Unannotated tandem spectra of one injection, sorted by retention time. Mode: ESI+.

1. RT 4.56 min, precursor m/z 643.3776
-----
{86.0936, 7}
{120.0843, 11}
{130.0638, 4}
{136.0765, 7}
{159.0726, 4}
{172.1067, 8}
{185.0922, 4}
{200.1008, 9}
{211.1454, 5}
{229.1523, 100}
{230.1529, 14}
{242.1467, 6}
{296.1652, 6}
{298.1764, 13}
{313.1892, 9}
{316.1859, 18}
{366.2038, 6}
{367.2052, 5}
{438.2258, 6}
{526.3159, 8}
{548.3088, 5}
{625.3767, 7}
-----

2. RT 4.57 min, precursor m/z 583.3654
-----
{86.0949, 7}
{120.0717, 11}
{129.1055, 9}
{157.1356, 18}
{166.0848, 8}
{183.1466, 9}
{185.0954, 9}
{185.1252, 13}
{201.1204, 9}
{213.0901, 8}
{229.1546, 100}
{230.1567, 10}
{268.1590, 9}
{281.1694, 7}
{286.1768, 11}
{298.1754, 10}
{316.1880, 14}
{323.1718, 7}
{343.1962, 11}
{414.2480, 11}
{526.3189, 14}
{527.3217, 18}
-----

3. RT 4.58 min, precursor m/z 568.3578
-----
{86.0986, 15}
{120.0795, 16}
{157.1353, 25}
{159.0895, 8}
{169.1361, 10}
{185.1312, 15}
{197.1298, 19}
{207.1120, 8}
{211.1438, 13}
{227.1740, 8}
{229.1542, 100}
{230.1634, 17}
{256.1643, 13}
{298.1732, 11}
{313.1842, 13}
{316.1818, 19}
{384.2259, 16}
{426.2795, 14}
{469.3180, 13}
{482.2914, 8}
{497.3062, 22}
{526.3299, 12}
-----

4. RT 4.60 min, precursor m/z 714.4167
-----
{216.0968, 13}
{242.1456, 15}
{243.1311, 9}
{245.1281, 7}
{257.1259, 8}
{260.1604, 12}
{314.1458, 6}
{347.1922, 15}
{370.2094, 10}
{442.2032, 8}
{460.2083, 9}
{498.2646, 12}
{574.2976, 7}
{591.3102, 100}
{592.3079, 18}
{593.3084, 7}
{594.3164, 7}
{611.3430, 16}
{612.3438, 6}
{704.3894, 16}
{705.4031, 11}
{707.4163, 7}
-----

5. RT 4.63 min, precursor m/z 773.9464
-----
{319.2451, 3}
{337.2540, 11}
{338.2472, 3}
{376.2395, 2}
{462.2692, 100}
{463.2751, 30}
{464.2717, 11}
{480.2812, 56}
{481.2886, 18}
{482.2833, 13}
{498.2928, 60}
{499.2939, 20}
{500.2905, 7}
{516.3018, 29}
{517.3061, 12}
{518.3038, 3}
{538.2936, 2}
-----

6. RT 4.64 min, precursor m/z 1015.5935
-----
{162.0585, 9}
{177.0538, 8}
{201.1224, 11}
{204.0861, 9}
{226.1218, 7}
{337.2511, 8}
{356.1662, 6}
{462.2133, 7}
{462.2705, 100}
{463.1965, 7}
{463.2713, 34}
{464.2751, 15}
{465.2807, 9}
{480.2687, 56}
{481.2777, 14}
{482.2969, 6}
{498.2395, 7}
{498.2947, 54}
{499.2950, 27}
{500.2917, 8}
{516.3008, 28}
{560.2756, 11}
-----

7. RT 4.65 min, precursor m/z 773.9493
-----
{319.2411, 2}
{337.2556, 11}
{462.2701, 100}
{463.2701, 36}
{464.2669, 12}
{480.2786, 67}
{481.2821, 25}
{482.2811, 8}
{498.2902, 58}
{499.2954, 25}
{500.3004, 5}
{516.3009, 32}
{517.3103, 8}
{518.2941, 3}
-----

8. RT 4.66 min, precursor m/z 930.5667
-----
{174.0574, 10}
{183.1501, 11}
{192.0664, 9}
{203.0828, 8}
{213.1242, 10}
{226.1109, 8}
{337.2564, 11}
{460.2006, 10}
{462.2671, 26}
{463.2606, 9}
{498.3080, 11}
{520.2771, 8}
{538.2791, 14}
{584.3704, 10}
{591.3112, 100}
{592.3146, 17}
{593.3104, 23}
{671.3866, 11}
{671.4313, 10}
{676.4188, 10}
{704.3972, 15}
{799.4526, 10}
-----

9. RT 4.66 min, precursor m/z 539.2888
-----
{148.0036, 100}
{149.0033, 6}
{149.9959, 7}
{230.1547, 4}
{337.2567, 6}
{359.2412, 11}
{377.2440, 10}
{378.2491, 3}
{395.2546, 21}
{396.2597, 16}
{413.2667, 32}
{414.2776, 7}
{462.2631, 4}
{465.2780, 4}
{484.2493, 23}
{485.2537, 10}
{486.2440, 6}
{502.2642, 16}
{503.2622, 5}
{520.2542, 4}
{520.2843, 6}
{521.2870, 4}
-----

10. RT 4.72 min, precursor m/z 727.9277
-----
{201.1239, 24}
{233.1639, 11}
{242.1452, 22}
{243.1069, 16}
{243.1454, 14}
{260.1602, 22}
{263.0998, 11}
{263.1366, 12}
{355.2373, 12}
{357.1828, 9}
{370.2096, 11}
{374.2063, 22}
{483.2878, 10}
{487.2321, 19}
{488.2368, 15}
{488.2983, 12}
{601.3169, 17}
{618.3267, 100}
{619.3318, 25}
{707.4044, 13}
{724.4550, 10}
{725.4487, 16}
-----

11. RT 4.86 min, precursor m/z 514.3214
-----
{86.0979, 16}
{120.0829, 26}
{126.0227, 11}
{166.0921, 25}
{177.0584, 100}
{178.0547, 11}
{183.1500, 48}
{185.1012, 9}
{199.1825, 15}
{201.1246, 13}
{211.1462, 47}
{226.1269, 11}
{242.1544, 47}
{279.1766, 13}
{280.1705, 15}
{291.1745, 35}
{298.1759, 30}
{337.2538, 11}
{376.2284, 26}
{377.2234, 12}
{462.2741, 24}
{463.2672, 14}
-----

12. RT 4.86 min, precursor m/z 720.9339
-----
{183.1465, 13}
{186.0951, 11}
{211.1482, 41}
{212.1504, 16}
{213.1647, 17}
{270.1808, 9}
{279.1752, 10}
{298.1653, 19}
{298.1954, 11}
{313.1881, 11}
{376.2311, 100}
{377.2380, 19}
{463.2496, 28}
{463.2833, 14}
{485.2868, 15}
{508.3198, 14}
{628.4070, 9}
{655.3876, 16}
{673.4005, 40}
{674.3394, 13}
{674.4056, 20}
{674.4478, 14}
-----

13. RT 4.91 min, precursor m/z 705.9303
-----
{166.0859, 5}
{183.1509, 23}
{211.1470, 36}
{212.1540, 6}
{279.1727, 10}
{280.1687, 18}
{298.1776, 18}
{313.1932, 13}
{342.1823, 5}
{376.2274, 100}
{377.2318, 21}
{384.2323, 10}
{455.2674, 8}
{463.2665, 22}
{464.2600, 6}
{508.3270, 6}
{509.3218, 7}
{512.2942, 10}
{625.3761, 25}
{626.3759, 9}
{673.4005, 32}
{674.3977, 12}
-----

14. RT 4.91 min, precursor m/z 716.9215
-----
{166.0891, 11}
{172.1074, 11}
{183.1500, 18}
{200.1051, 36}
{211.1440, 41}
{279.1691, 14}
{280.1659, 11}
{296.1676, 11}
{298.1807, 17}
{313.1855, 40}
{342.1832, 9}
{367.1983, 9}
{376.2257, 100}
{377.2289, 25}
{384.2320, 15}
{463.2620, 20}
{464.2705, 11}
{625.3726, 12}
{655.3824, 14}
{673.3906, 33}
{674.3892, 10}
{707.8975, 10}
-----

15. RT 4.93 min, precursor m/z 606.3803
-----
{86.0963, 18}
{120.0818, 50}
{129.1035, 26}
{166.0880, 60}
{183.1507, 59}
{185.1326, 43}
{211.1479, 70}
{212.1485, 16}
{280.1670, 30}
{285.1933, 26}
{298.1802, 43}
{313.1921, 58}
{355.2337, 20}
{376.2296, 100}
{377.2322, 15}
{398.2831, 19}
{399.2913, 16}
{426.2744, 83}
{427.2779, 15}
{463.2576, 28}
{508.3185, 15}
{539.3568, 33}
-----

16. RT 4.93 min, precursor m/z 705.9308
-----
{86.0948, 11}
{166.0948, 10}
{183.1478, 22}
{200.1071, 12}
{211.1470, 68}
{280.1681, 11}
{298.1699, 19}
{313.1904, 27}
{367.2104, 9}
{376.2279, 100}
{377.2362, 23}
{384.2175, 9}
{463.2294, 15}
{463.2664, 18}
{464.2715, 10}
{508.3271, 8}
{512.2952, 10}
{610.3785, 8}
{625.3727, 31}
{626.3760, 13}
{673.3995, 41}
{674.4002, 13}
-----

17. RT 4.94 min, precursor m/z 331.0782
-----
{109.0702, 4}
{115.0581, 5}
{155.0608, 8}
{158.0631, 4}
{166.0590, 5}
{168.0894, 4}
{173.0235, 4}
{177.0165, 5}
{181.0605, 4}
{182.0606, 18}
{183.0601, 4}
{184.0707, 6}
{193.0746, 4}
{194.0596, 15}
{200.0587, 5}
{221.0885, 4}
{228.0462, 100}
{229.0519, 20}
{230.0441, 13}
-----

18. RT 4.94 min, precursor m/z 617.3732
-----
{86.0956, 34}
{157.1318, 49}
{166.0657, 22}
{166.0858, 22}
{177.0578, 85}
{183.1497, 41}
{185.1326, 100}
{186.1297, 28}
{187.1442, 19}
{211.1442, 39}
{228.1635, 20}
{275.1979, 19}
{280.1761, 19}
{313.1919, 41}
{376.2273, 74}
{381.2579, 18}
{398.2174, 28}
{398.2784, 17}
{426.2768, 34}
{427.2516, 34}
{439.1992, 19}
{463.2441, 23}
-----

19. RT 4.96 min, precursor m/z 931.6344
-----
{142.0881, 3}
{187.1064, 4}
{207.0642, 3}
{208.0549, 3}
{228.1888, 3}
{294.1317, 3}
{337.2526, 11}
{410.2297, 3}
{412.2868, 100}
{413.2937, 30}
{414.3006, 3}
{430.2976, 92}
{431.2981, 27}
{432.3042, 7}
{448.2333, 4}
{448.3114, 51}
{449.3112, 15}
{450.3110, 3}
{466.2581, 4}
{466.3194, 87}
{467.3272, 20}
{488.2965, 4}
-----

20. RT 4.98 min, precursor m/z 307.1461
-----
{91.0552, 26}
{92.0448, 4}
{117.0692, 5}
{119.0507, 65}
{120.0575, 5}
{124.1250, 3}
{135.0828, 3}
{143.0709, 5}
{144.0822, 46}
{145.0927, 7}
{147.0453, 100}
{148.0444, 10}
{155.0609, 4}
{221.1325, 4}
-----

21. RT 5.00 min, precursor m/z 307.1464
-----
{91.0525, 25}
{107.0485, 5}
{110.0721, 5}
{119.0507, 60}
{120.0535, 5}
{128.0606, 5}
{144.0834, 45}
{147.0443, 100}
{148.0468, 9}
{174.9995, 5}
{209.0493, 5}
-----

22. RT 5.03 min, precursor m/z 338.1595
-----
{89.0398, 7}
{103.0567, 2}
{106.0402, 2}
{117.0343, 37}
{118.0382, 4}
{134.0351, 6}
{135.0416, 7}
{143.0751, 5}
{144.0824, 22}
{145.0296, 100}
{145.0851, 3}
{146.0341, 9}
{149.0622, 22}
{150.0641, 7}
{177.0563, 42}
{178.0609, 11}
{194.0829, 3}
-----

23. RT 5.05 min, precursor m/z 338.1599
-----
{89.0368, 4}
{93.0713, 4}
{105.0707, 4}
{115.0568, 4}
{117.0332, 40}
{118.0357, 5}
{131.0359, 4}
{134.0412, 8}
{143.0745, 10}
{144.0831, 35}
{145.0283, 100}
{145.0854, 6}
{149.0138, 4}
{149.0616, 22}
{150.0598, 4}
{177.0555, 80}
{178.0656, 6}
{241.0855, 4}
-----

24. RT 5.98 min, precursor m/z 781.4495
-----
{365.2231, 3}
{366.2303, 4}
{367.2449, 13}
{437.1921, 100}
{438.1938, 29}
{439.2126, 2}
-----

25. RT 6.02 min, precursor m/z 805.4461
-----
{86.0986, 4}
{101.0681, 6}
{106.0726, 5}
{119.0878, 6}
{121.0898, 4}
{129.1043, 4}
{152.0701, 4}
{187.1419, 4}
{192.1041, 4}
{220.0434, 6}
{321.0431, 4}
{326.1895, 6}
{337.2796, 8}
{393.2475, 6}
{437.1278, 12}
{437.1972, 100}
{438.2000, 23}
{451.0150, 4}
{504.2940, 5}
{556.3094, 15}
{558.3156, 5}
{634.3613, 4}
-----

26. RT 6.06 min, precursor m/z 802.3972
-----
{104.1077, 30}
{105.1054, 4}
{129.1001, 2}
{140.0721, 7}
{146.9825, 3}
{152.0713, 6}
{170.0799, 4}
{220.0310, 6}
{293.9919, 3}
{337.2762, 10}
{338.2603, 3}
{431.2150, 42}
{432.2190, 8}
{437.1853, 3}
{490.2896, 100}
{491.1737, 3}
{491.2958, 22}
{492.2917, 7}
{538.3044, 3}
{556.3052, 13}
{557.3060, 3}
{587.3177, 3}
-----

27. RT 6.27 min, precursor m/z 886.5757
-----
{104.1067, 26}
{105.1086, 2}
{159.0935, 3}
{457.2308, 20}
{458.2343, 5}
{516.3026, 100}
{517.3094, 26}
{518.3143, 8}
-----

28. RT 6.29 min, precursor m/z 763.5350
-----
{391.2349, 12}
{392.2398, 3}
{393.2513, 100}
{394.2562, 23}
{395.2661, 8}
-----

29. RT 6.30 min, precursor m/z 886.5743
-----
{104.1057, 37}
{145.0526, 4}
{172.1156, 2}
{213.1637, 2}
{221.0941, 3}
{237.1028, 2}
{245.1234, 2}
{259.1013, 3}
{285.2255, 2}
{313.2235, 2}
{318.2147, 2}
{337.2768, 3}
{353.2001, 2}
{370.2010, 3}
{457.2280, 21}
{458.2293, 4}
{459.2299, 4}
{516.2188, 3}
{516.3037, 100}
{517.3060, 18}
{518.3247, 5}
{629.3412, 3}
-----

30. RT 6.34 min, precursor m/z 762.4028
-----
{122.0579, 22}
{134.0612, 9}
{140.0695, 12}
{141.0775, 6}
{152.0707, 48}
{170.0857, 8}
{184.0740, 11}
{188.0896, 17}
{206.1087, 9}
{220.0383, 19}
{276.0653, 27}
{350.1421, 6}
{391.2425, 82}
{392.2479, 27}
{393.2615, 35}
{438.3021, 7}
{516.3088, 100}
{517.3156, 37}
{518.3222, 16}
{546.3228, 14}
{547.3166, 6}
{726.3903, 7}
-----

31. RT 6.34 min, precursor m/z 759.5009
-----
{104.1059, 6}
{122.0600, 8}
{123.0624, 5}
{136.0744, 5}
{140.0699, 19}
{146.9792, 5}
{152.0721, 29}
{170.0801, 5}
{184.0725, 42}
{185.0764, 7}
{188.0900, 16}
{220.0408, 15}
{232.0409, 6}
{276.0641, 11}
{391.2441, 17}
{393.2591, 22}
{483.3126, 5}
{516.3041, 100}
{517.3050, 16}
{546.3217, 25}
{547.3132, 6}
{564.3286, 10}
-----

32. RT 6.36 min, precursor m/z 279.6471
-----
{98.9742, 14}
{104.1075, 49}
{110.9775, 12}
{112.9929, 13}
{125.0019, 82}
{130.9983, 12}
{136.9317, 18}
{154.9404, 16}
{162.9479, 15}
{166.0580, 10}
{172.9511, 24}
{180.9585, 22}
{181.0290, 16}
{184.0761, 100}
{190.9705, 24}
{198.9702, 23}
{210.9723, 9}
{216.9868, 21}
{228.9762, 29}
{229.0012, 13}
{240.1000, 29}
{241.0995, 9}
-----

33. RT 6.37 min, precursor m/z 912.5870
-----
{86.0998, 5}
{104.1072, 10}
{155.0177, 4}
{183.1509, 4}
{184.0767, 6}
{240.1010, 4}
{337.2737, 8}
{356.2039, 4}
{447.2760, 4}
{478.2733, 6}
{478.3069, 9}
{483.2458, 27}
{484.2488, 11}
{542.2463, 7}
{542.3193, 100}
{543.2693, 5}
{543.3235, 36}
{544.3430, 7}
{545.3389, 6}
{566.3217, 8}
{683.0342, 4}
{723.3664, 4}
-----

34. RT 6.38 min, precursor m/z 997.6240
-----
{104.1073, 3}
{184.0741, 83}
{185.0779, 3}
{480.3465, 2}
{482.3303, 7}
{500.2817, 2}
{502.3282, 3}
{520.3436, 100}
{521.3472, 34}
{522.3489, 6}
{566.3344, 2}
-----

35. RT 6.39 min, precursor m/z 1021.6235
-----
{184.0735, 85}
{185.0786, 5}
{480.3517, 3}
{482.3271, 3}
{504.3134, 3}
{520.3437, 7}
{521.3561, 3}
{526.3310, 3}
{542.3214, 13}
{543.3346, 3}
{544.3414, 100}
{545.3464, 29}
{546.3544, 6}
{566.3274, 3}
-----

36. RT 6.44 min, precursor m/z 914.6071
-----
{104.0867, 3}
{104.1074, 25}
{146.9754, 5}
{341.2022, 4}
{483.2444, 30}
{484.2562, 8}
{520.3356, 6}
{542.2188, 5}
{542.3206, 100}
{543.3257, 42}
{544.3282, 12}
{737.3721, 3}
-----

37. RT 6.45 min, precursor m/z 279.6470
-----
{86.0987, 10}
{104.1070, 45}
{112.9913, 28}
{118.9222, 7}
{125.0023, 24}
{130.9983, 7}
{136.9315, 16}
{149.0121, 10}
{154.9446, 8}
{162.9487, 10}
{172.9525, 9}
{180.9596, 20}
{184.0741, 100}
{185.0707, 7}
{190.9674, 11}
{192.9592, 7}
{198.9675, 23}
{210.9706, 10}
{216.9801, 21}
{228.9782, 20}
{240.0334, 9}
{254.9936, 9}
-----

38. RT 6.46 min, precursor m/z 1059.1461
-----
{104.1072, 23}
{483.2588, 2}
{520.3366, 25}
{521.3364, 9}
{542.2018, 3}
{542.2460, 4}
{542.3195, 100}
{543.2380, 2}
{543.3248, 26}
{544.2645, 3}
{544.3334, 12}
{623.4471, 4}
{647.4418, 2}
{1039.6831, 4}
{1040.6721, 2}
{1059.1411, 5}
-----

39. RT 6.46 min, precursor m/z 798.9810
-----
{104.0758, 3}
{104.1071, 100}
{105.0906, 4}
{105.1077, 7}
{184.0684, 3}
{483.2551, 5}
{484.2388, 3}
{506.3603, 3}
{520.3405, 12}
{542.1783, 5}
{542.3203, 55}
{543.3204, 17}
{544.3128, 3}
{544.3566, 3}
-----

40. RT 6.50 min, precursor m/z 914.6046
-----
{86.0985, 4}
{93.0654, 4}
{104.1067, 28}
{105.1122, 3}
{143.1217, 4}
{184.0831, 7}
{185.0841, 4}
{217.0497, 3}
{233.1607, 5}
{259.1053, 3}
{306.1304, 4}
{428.3055, 3}
{482.2776, 3}
{483.1775, 3}
{483.2453, 20}
{484.2418, 9}
{521.3356, 5}
{542.2134, 3}
{542.3199, 100}
{543.2392, 4}
{543.3289, 34}
{544.3255, 11}
-----

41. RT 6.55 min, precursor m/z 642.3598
-----
{122.0629, 8}
{140.0711, 14}
{142.0876, 7}
{170.0861, 15}
{188.0916, 42}
{189.0818, 6}
{206.0997, 18}
{220.0416, 13}
{285.9666, 6}
{299.1372, 6}
{313.2796, 6}
{339.2897, 100}
{340.2967, 14}
{351.2358, 6}
{534.0830, 6}
{540.3032, 17}
{558.3212, 20}
{559.3127, 7}
-----

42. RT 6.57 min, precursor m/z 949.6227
-----
{184.0728, 83}
{185.0765, 4}
{454.2943, 3}
{496.3394, 100}
{497.3440, 27}
{498.3471, 5}
-----

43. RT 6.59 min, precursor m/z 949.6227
-----
{184.0736, 100}
{185.0767, 8}
{313.2742, 3}
{314.2713, 2}
{454.2981, 9}
{478.3325, 2}
{494.3244, 3}
{496.3401, 100}
{497.3429, 24}
{498.2589, 5}
{498.3435, 4}
-----

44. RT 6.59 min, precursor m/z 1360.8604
-----
{313.2720, 8}
{436.2849, 3}
{437.2865, 3}
{454.1932, 4}
{454.2322, 10}
{454.2954, 100}
{455.2938, 20}
{456.3425, 2}
{496.3405, 8}
{518.3232, 2}
{907.5743, 89}
{908.4557, 3}
{908.5777, 36}
{909.5889, 9}
{910.5788, 3}
{1360.8510, 5}
-----

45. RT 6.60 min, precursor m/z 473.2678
-----
{120.9694, 8}
{123.1212, 2}
{145.9961, 6}
{169.1939, 2}
{184.1321, 2}
{192.9338, 2}
{195.0075, 4}
{290.9321, 2}
{308.9565, 2}
{313.2780, 20}
{329.8116, 2}
{335.2673, 3}
{364.9831, 3}
{367.2257, 2}
{415.2206, 13}
{431.1902, 3}
{433.2370, 100}
{434.2347, 11}
{449.1971, 12}
{450.2014, 5}
{467.2099, 5}
-----

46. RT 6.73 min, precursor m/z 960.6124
-----
{216.0646, 3}
{308.2955, 2}
{339.2901, 35}
{340.2942, 8}
{419.2583, 3}
{462.3014, 19}
{463.3049, 7}
{480.3115, 100}
{481.3150, 28}
{482.3196, 7}
-----

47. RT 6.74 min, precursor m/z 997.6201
-----
{104.1079, 16}
{184.0735, 97}
{339.2904, 12}
{459.2504, 7}
{462.2874, 4}
{480.3035, 11}
{481.3232, 3}
{482.3148, 3}
{496.3410, 51}
{497.3481, 28}
{498.3435, 15}
{499.3525, 5}
{518.2659, 6}
{518.3221, 94}
{519.2538, 3}
{519.3196, 33}
{520.3437, 18}
{521.3514, 7}
{522.3570, 100}
{523.3563, 17}
{544.3348, 7}
{993.6944, 5}
-----

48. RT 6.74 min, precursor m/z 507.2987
-----
{104.1042, 46}
{140.0692, 8}
{184.0734, 100}
{185.0727, 11}
{213.9561, 6}
{228.9834, 6}
{246.9563, 6}
{258.1135, 7}
{313.2743, 9}
{337.2674, 9}
{339.2896, 13}
{449.1868, 6}
{457.1982, 8}
{459.2088, 6}
{461.2796, 9}
{475.2188, 78}
{476.2158, 24}
{478.3250, 14}
{479.3261, 7}
{491.1847, 10}
{496.3466, 41}
{497.3511, 8}
-----

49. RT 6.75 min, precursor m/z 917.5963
-----
{216.0630, 3}
{266.2837, 3}
{284.2939, 4}
{308.2935, 3}
{339.2881, 44}
{340.2928, 10}
{341.2904, 2}
{419.2558, 6}
{420.2817, 4}
{438.2966, 53}
{439.2981, 13}
{462.2957, 20}
{463.3009, 6}
{480.3069, 100}
{481.3088, 27}
{482.3135, 6}
{544.3372, 8}
{545.3337, 3}
-----

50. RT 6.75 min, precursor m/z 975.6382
-----
{104.1064, 5}
{184.0716, 13}
{478.3243, 2}
{496.2388, 3}
{496.3374, 100}
{497.3408, 30}
{498.3444, 3}
{518.3119, 3}
-----

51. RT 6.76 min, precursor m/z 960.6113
-----
{184.0734, 100}
{308.2859, 2}
{339.2934, 15}
{340.2963, 3}
{438.3024, 6}
{462.2945, 8}
{463.3024, 4}
{480.3099, 47}
{481.3203, 13}
{482.3222, 4}
{518.3296, 4}
{519.3262, 2}
{520.3515, 9}
{521.3444, 3}
{522.3578, 59}
{523.3631, 15}
{524.3625, 4}
-----

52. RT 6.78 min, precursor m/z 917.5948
-----
{104.1038, 8}
{155.0071, 8}
{184.0745, 10}
{216.0623, 8}
{266.2859, 13}
{284.2899, 17}
{339.2865, 95}
{340.2839, 16}
{420.2747, 8}
{438.2982, 100}
{439.3098, 17}
{460.2803, 23}
{461.2812, 10}
{462.2993, 27}
{463.3108, 11}
{480.3052, 96}
{481.3102, 35}
{482.2617, 38}
{483.2545, 10}
{496.3347, 26}
{497.1088, 7}
{497.3403, 8}
-----

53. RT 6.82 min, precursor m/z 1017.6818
-----
{86.0929, 2}
{104.1055, 20}
{105.1076, 2}
{184.0744, 16}
{496.2308, 3}
{496.3394, 99}
{497.3450, 30}
{498.3485, 6}
{504.3421, 3}
{505.3545, 2}
{510.3517, 3}
{522.3578, 100}
{523.3591, 30}
{524.3731, 6}
{544.3298, 6}
{599.4428, 2}
{600.4409, 2}
{625.4445, 3}
{1017.6890, 32}
-----

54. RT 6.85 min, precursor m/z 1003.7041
-----
{104.1064, 11}
{184.0730, 5}
{480.3441, 2}
{482.3588, 100}
{483.3631, 25}
{484.3647, 4}
{504.3430, 3}
{522.3538, 73}
{523.3574, 18}
{524.3628, 2}
{1003.7078, 26}
-----

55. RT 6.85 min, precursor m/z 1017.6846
-----
{104.1049, 17}
{184.0733, 15}
{478.3291, 2}
{481.3547, 2}
{482.3552, 6}
{483.3753, 3}
{496.2578, 2}
{496.3380, 100}
{497.3463, 22}
{498.3412, 3}
{504.3446, 9}
{522.3532, 95}
{523.3613, 26}
{524.3604, 5}
{544.3378, 9}
{1017.6887, 25}
-----

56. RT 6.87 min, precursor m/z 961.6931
-----
{104.1067, 7}
{480.3405, 100}
{481.3449, 25}
{482.3562, 37}
{483.3592, 9}
{522.3539, 2}
{959.6740, 8}
{961.6885, 7}
-----

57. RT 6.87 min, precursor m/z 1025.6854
-----
{86.0957, 4}
{104.1066, 41}
{443.2564, 6}
{480.3500, 12}
{481.3443, 4}
{482.3637, 4}
{483.3784, 4}
{485.2674, 21}
{486.2663, 8}
{494.3577, 6}
{502.3322, 47}
{503.3242, 10}
{504.3444, 18}
{505.3442, 5}
{522.3744, 6}
{544.2551, 5}
{544.3412, 100}
{545.3414, 43}
{546.3414, 6}
{546.3671, 6}
{1023.6708, 19}
{1025.6816, 12}
-----

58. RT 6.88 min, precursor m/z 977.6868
-----
{104.1059, 53}
{105.1052, 3}
{181.0282, 3}
{184.0714, 11}
{443.2556, 16}
{478.3306, 5}
{480.3457, 100}
{481.3481, 33}
{482.3553, 17}
{494.3643, 5}
{496.3380, 98}
{497.3412, 32}
{498.3432, 6}
{502.2067, 2}
{502.3255, 84}
{503.3289, 9}
{504.3363, 3}
{518.3250, 2}
{522.3442, 4}
{583.4401, 4}
{975.6782, 26}
{977.6959, 6}
-----

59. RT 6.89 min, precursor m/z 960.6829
-----
{104.1068, 5}
{480.3415, 100}
{481.3445, 26}
{482.3541, 10}
{483.3582, 2}
{960.6787, 7}
-----

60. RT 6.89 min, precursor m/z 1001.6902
-----
{104.1058, 16}
{184.0728, 9}
{480.3453, 100}
{481.3473, 24}
{482.3609, 8}
{502.3320, 4}
{504.3433, 5}
{518.3215, 3}
{520.3364, 6}
{521.3448, 2}
{522.3557, 90}
{523.3630, 23}
{524.3544, 5}
{625.4530, 2}
{1001.6996, 21}
-----

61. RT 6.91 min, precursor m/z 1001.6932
-----
{104.1068, 29}
{184.0782, 7}
{240.0994, 5}
{480.3469, 94}
{481.3470, 30}
{482.3567, 8}
{483.3739, 4}
{494.3648, 4}
{496.3386, 7}
{502.3321, 18}
{503.3453, 5}
{504.3559, 3}
{518.3260, 16}
{519.3387, 8}
{520.3392, 10}
{521.3590, 4}
{522.3550, 100}
{523.3545, 21}
{524.3722, 10}
{544.3404, 7}
{997.6682, 5}
{1001.7053, 20}
-----

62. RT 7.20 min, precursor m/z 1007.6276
-----
{142.0297, 2}
{186.0126, 3}
{216.0615, 5}
{310.3125, 3}
{341.3015, 29}
{342.3101, 9}
{421.2708, 6}
{422.2752, 4}
{464.3116, 22}
{465.3145, 4}
{480.3477, 2}
{482.3260, 100}
{483.2765, 5}
{483.3326, 33}
{484.3293, 6}
{504.3045, 6}
{522.3568, 6}
{526.2877, 25}
{527.2803, 9}
{528.2969, 2}
-----

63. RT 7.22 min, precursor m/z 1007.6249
-----
{106.0449, 3}
{184.0685, 7}
{198.0535, 3}
{311.3237, 4}
{341.3020, 50}
{342.2981, 5}
{343.3008, 3}
{421.2744, 4}
{464.3074, 14}
{465.3185, 3}
{471.3508, 3}
{482.3240, 100}
{483.3237, 21}
{484.3330, 3}
{504.3086, 7}
{522.3602, 8}
{524.3592, 4}
{525.3785, 3}
{526.2956, 32}
{527.2874, 7}
{528.2968, 4}
{725.5552, 3}
-----

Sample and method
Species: Mus musculus
Mass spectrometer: maXis
Preparation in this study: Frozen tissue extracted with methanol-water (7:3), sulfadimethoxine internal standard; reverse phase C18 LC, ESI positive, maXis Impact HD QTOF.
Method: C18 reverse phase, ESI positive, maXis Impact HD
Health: healthy
Background: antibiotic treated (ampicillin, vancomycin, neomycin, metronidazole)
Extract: methanol-water (7:3)
Material: stomach
Treatment: gavage of Glycocholic acid
Dataset: Antibiotic Mice All Tissue
